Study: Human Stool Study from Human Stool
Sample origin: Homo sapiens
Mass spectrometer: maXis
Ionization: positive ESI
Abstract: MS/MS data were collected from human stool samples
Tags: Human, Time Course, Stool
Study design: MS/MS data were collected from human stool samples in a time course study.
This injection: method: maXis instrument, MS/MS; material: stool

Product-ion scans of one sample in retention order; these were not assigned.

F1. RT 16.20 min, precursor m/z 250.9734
strong (>30%): 115.960 133.972
medium (5-30%): 113.965 136.003 167.916 178.919 181.907 185.923 203.937 207.980

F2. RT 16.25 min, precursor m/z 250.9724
strong (>30%): 115.960 133.970
medium (5-30%): 113.964 117.960 152.947 167.918 170.961 188.967 244.079 249.244

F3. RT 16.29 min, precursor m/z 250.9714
strong (>30%): 115.960 133.971
medium (5-30%): 106.036 113.965 116.959 136.013 160.993 201.869 204.944 230.923

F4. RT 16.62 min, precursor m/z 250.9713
strong (>30%): 115.959
medium (5-30%): 97.993 113.963 114.960 133.970 133.994 145.067 169.912 185.930 208.943

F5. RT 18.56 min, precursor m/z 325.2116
strong (>30%): 325.211
medium (5-30%): 107.082 130.937 163.040 171.017 172.973 191.006 216.996 237.156 289.240

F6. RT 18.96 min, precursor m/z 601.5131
strong (>30%): 601.511
medium (5-30%): 131.835 213.012 265.308 307.982 319.254 329.237 373.239 392.053 599.423

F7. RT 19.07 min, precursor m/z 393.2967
strong (>30%): 149.024 150.027 170.994
medium (5-30%): 153.014 158.994 167.018 184.985 198.998 229.198 355.222

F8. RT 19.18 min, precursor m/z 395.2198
strong (>30%): 158.995 160.992 170.995 173.011 174.990 176.985 185.010 189.005 195.067 209.084

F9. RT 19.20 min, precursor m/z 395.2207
strong (>30%): 158.996 170.995 173.009 174.991 176.988 185.012 189.005 199.027 313.169 331.176

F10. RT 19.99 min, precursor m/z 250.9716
strong (>30%): 115.960 133.970
medium (5-30%): 97.993 113.964 114.962 116.965 152.950 167.915 185.930 207.871

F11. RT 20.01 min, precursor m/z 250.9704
strong (>30%): 115.960
medium (5-30%): 113.965 133.970 151.924 167.919 170.955 177.939 185.936 208.881 210.955
